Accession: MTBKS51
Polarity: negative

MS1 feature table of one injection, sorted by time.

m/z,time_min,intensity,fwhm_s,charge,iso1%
1130.865,17.44,3.7e1,7,-,-
1099.842,17.44,3.4e1,4,-,-
713.168,17.44,2.8e1,5,-,-
1051.757,17.44,2.2e1,3,-,-
1297.951,17.45,4.1e1,4,-,-
1141.853,17.45,4.0e1,8,-,-
1167.852,17.45,2.1e1,4,-,-
101.935,17.45,4.8e1,18,-,-
1033.779,17.45,4.8e1,7,-,-
641.498,17.45,4.4e1,3,-,-
845.593,17.45,4.2e1,5,-,-
1130.843,17.45,3.4e1,4,-,-
1014.817,17.45,1.2e1,3,-,-
1103.827,17.46,5.1e1,5,-,-
1117.863,17.46,3.6e1,8,-,-
1301.891,17.46,2.9e1,3,1,79
1036.782,17.46,2.6e1,6,-,-
789.599,17.46,1.8e1,4,-,-
135.896,17.46,1.7e1,5,-,-
1001.248,17.46,1.5e1,4,-,-
1267.930,17.47,3.9e1,10,-,-
917.691,17.47,3.8e1,6,-,-
1065.744,17.47,3.8e1,7,-,-
1123.866,17.47,3.4e1,5,-,-
1163.868,17.47,3.1e1,4,-,-
627.435,17.47,2.5e1,4,-,-
875.684,17.47,1.4e1,3,-,-
1071.800,17.48,2.6e1,8,-,-
135.899,17.48,1.7e1,13,-,-
467.325,17.49,4.5e1,3,-,-
1282.922,17.49,4.5e1,5,-,-
437.341,17.49,3.6e1,4,-,-
1196.855,17.49,2.6e1,5,-,-
1171.845,17.49,2.1e1,11,-,-
1161.865,17.50,5.1e1,9,-,-
807.633,17.50,3.6e1,4,-,-
1351.982,17.50,3.4e1,5,-,-
1175.886,17.50,3.3e1,3,-,-
918.697,17.50,2.7e1,9,-,-
860.595,17.50,2.5e1,5,-,-
861.622,17.50,2.5e1,4,-,-
1177.848,17.50,2.5e1,5,-,-
1173.857,17.50,2.4e1,4,-,-
1115.823,17.50,2.3e1,8,-,-
1093.842,17.50,2.2e1,8,-,-
1111.811,17.50,2.1e1,3,-,-
118.905,17.50,1.4e1,5,-,-
1129.834,17.50,4.8e1,3,-,-
1131.841,17.50,4.3e1,5,-,-
846.608,17.50,3.7e1,3,-,-
1097.788,17.50,2.2e1,5,-,-
1303.926,17.50,1.9e1,6,-,-
201.861,17.50,1.5e1,5,-,-
1211.896,17.51,4.4e1,15,-,-
1047.780,17.51,4.4e1,9,-,-
1066.775,17.51,2.3e1,4,-,-
1169.838,17.51,2.1e1,5,-,-
925.238,17.52,3.0e1,6,-,-
1297.908,17.52,3.0e1,4,-,-
759.615,17.53,4.0e1,2,-,-
1296.938,17.53,4.0e1,8,-,-
982.798,17.53,3.6e1,8,-,-
978.761,17.53,3.0e1,4,-,-
718.944,17.53,2.1e1,5,-,-
169.879,17.53,1.5e1,7,-,-
807.619,17.54,3.4e1,5,-,-
997.794,17.54,2.8e1,5,-,-
585.388,17.54,2.4e1,4,-,-
1052.789,17.54,2.3e1,3,-,-
1070.788,17.54,2.1e1,6,-,-
1063.783,17.55,3.3e1,5,-,-
1225.895,17.55,3.2e1,12,-,-
1338.977,17.55,3.2e1,5,-,-
1198.915,17.55,2.7e1,5,-,-
1180.835,17.55,2.6e1,6,-,-
1095.785,17.55,1.2e1,6,-,-
1102.822,17.56,4.9e1,6,-,-
714.183,17.56,1.6e1,3,-,-
452.331,17.56,5.3e1,5,-,-
1253.882,17.56,3.3e1,5,-,-
1165.817,17.56,2.8e1,4,-,-
1073.846,17.56,2.2e1,4,-,-
1156.858,17.56,2.2e1,4,-,-
1157.823,17.56,2.1e1,4,-,-
101.933,17.57,5.6e1,6,-,-
699.502,17.57,4.7e1,5,-,-
968.797,17.57,3.8e1,8,-,-
999.787,17.57,3.1e1,5,-,-
1143.836,17.57,2.8e1,4,-,-
932.666,17.57,1.5e1,3,-,-
102.933,17.57,1.4e1,10,-,-
1064.759,17.58,4.2e1,4,-,-
718.931,17.58,2.3e1,5,-,-
938.653,17.58,1.9e1,5,-,-
125.903,17.59,5.0e1,8,-,-
1197.905,17.59,4.3e1,5,-,-
395.255,17.59,2.3e1,4,-,-
1207.840,17.59,1.2e1,8,-,-
294.804,17.60,5.0e1,4,-,-
216.834,17.60,3.7e1,6,-,-
